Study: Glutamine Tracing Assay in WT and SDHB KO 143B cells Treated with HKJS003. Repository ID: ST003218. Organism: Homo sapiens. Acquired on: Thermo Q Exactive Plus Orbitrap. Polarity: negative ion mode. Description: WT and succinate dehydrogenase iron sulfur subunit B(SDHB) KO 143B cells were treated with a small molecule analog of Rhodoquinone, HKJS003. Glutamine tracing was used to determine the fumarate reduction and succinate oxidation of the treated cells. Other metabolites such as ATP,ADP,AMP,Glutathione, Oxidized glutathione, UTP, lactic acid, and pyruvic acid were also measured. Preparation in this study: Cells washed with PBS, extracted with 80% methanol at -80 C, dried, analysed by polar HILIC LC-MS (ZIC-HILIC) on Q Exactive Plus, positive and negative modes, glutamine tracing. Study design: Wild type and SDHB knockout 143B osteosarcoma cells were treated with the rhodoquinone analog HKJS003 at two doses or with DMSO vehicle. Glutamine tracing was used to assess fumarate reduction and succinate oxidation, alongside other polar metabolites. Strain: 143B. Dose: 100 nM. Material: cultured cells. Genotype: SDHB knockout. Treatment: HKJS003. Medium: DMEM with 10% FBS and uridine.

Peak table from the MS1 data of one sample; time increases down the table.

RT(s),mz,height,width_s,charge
616,445.016,1.9e5,10,1
616,309.097,1.9e5,12,-
616,431.094,1.4e5,13,1
616,152.985,6.2e4,7,-
616,129.038,6.0e4,36,-
616,185.988,5.6e4,12,-
616,615.260,3.2e5,12,1
616,629.276,2.7e5,12,1
616,308.101,2.6e5,11,-
616,430.098,2.3e5,13,-
616,601.245,1.1e5,14,1
616,500.987,7.1e4,12,1
616,541.035,5.7e4,12,-
617,76.003,9.3e4,4,-
617,226.073,8.0e4,4,-
617,177.041,7.2e4,13,-
617,290.090,6.7e4,12,-
617,291.087,5.8e4,10,-
617,185.046,5.8e4,6,-
618,489.077,1.9e5,10,1
618,644.295,5.3e4,15,-
619,403.009,3.8e5,12,1
619,497.162,8.6e4,23,1
619,225.999,6.2e4,12,-
619,443.017,5.9e4,13,-
619,284.911,3.7e5,22,-
620,511.178,6.8e4,27,-
620,282.963,6.8e4,16,-
620,118.997,5.9e4,12,-
621,286.119,2.5e5,10,-
621,275.089,6.2e4,10,-
622,176.046,7.8e4,29,-
622,281.102,6.9e4,10,-
622,226.942,6.0e4,20,-
623,287.116,1.6e5,10,-
623,119.034,6.5e4,35,-
623,188.093,5.9e4,6,-
623,206.163,5.5e4,12,-
623,113.060,5.4e4,6,-
624,440.133,6.9e4,13,1
625,314.880,9.9e4,39,-
625,285.911,5.7e4,15,-
625,149.008,5.7e4,9,-
625,103.998,5.6e4,61,-
625,80.010,5.4e4,19,-
625,356.862,6.1e4,26,-
626,289.068,4.6e5,10,1
626,271.058,1.7e5,9,1
626,252.924,8.7e4,22,-
626,744.085,6.7e4,12,-
626,388.993,5.9e4,12,1
628,136.961,8.5e4,49,-
628,276.895,5.3e4,26,-
629,174.946,4.3e5,78,-
629,275.872,9.6e4,41,-
629,371.539,7.2e4,10,-
631,336.888,1.0e5,23,-
631,234.914,8.2e4,24,-
632,182.058,5.9e4,9,-
632,648.135,8.1e4,22,-
632,654.149,5.9e4,20,-
633,294.832,8.7e4,23,-
633,649.132,7.2e4,17,1
633,99.044,5.9e4,35,-
633,130.094,5.2e4,6,-
634,352.850,1.1e5,27,-
634,238.910,6.2e4,28,-
635,195.905,4.2e5,31,1
635,338.067,1.6e5,8,-
635,97.028,7.1e4,76,-
635,343.083,5.9e4,11,-
635,101.034,5.2e4,25,-
636,196.902,1.0e5,31,-
636,273.883,8.6e4,24,-
636,350.861,5.0e4,25,-
637,220.900,5.9e4,23,-
638,158.943,8.6e4,26,-
638,203.057,6.8e4,9,-
638,196.928,5.3e4,13,-
639,272.884,3.5e5,26,-
639,144.110,5.3e4,26,-
639,206.163,5.0e4,23,-
640,266.901,3.1e5,10,-
641,166.974,3.8e5,12,-
641,236.023,3.0e5,10,-
641,192.911,1.5e5,28,-
641,172.957,1.1e5,32,-
641,127.075,7.8e4,73,-
641,244.952,7.7e4,10,-
641,133.065,5.0e4,26,-
642,88.987,1.9e5,15,-
642,255.092,8.9e4,9,-
644,76.003,1.2e5,4,-
644,211.073,9.4e4,28,-
644,205.072,8.6e4,15,-
644,115.014,8.1e4,26,-
644,123.030,6.8e4,10,-
644,143.035,6.2e4,19,-
644,141.030,6.2e4,9,-
644,170.046,6.1e4,19,-
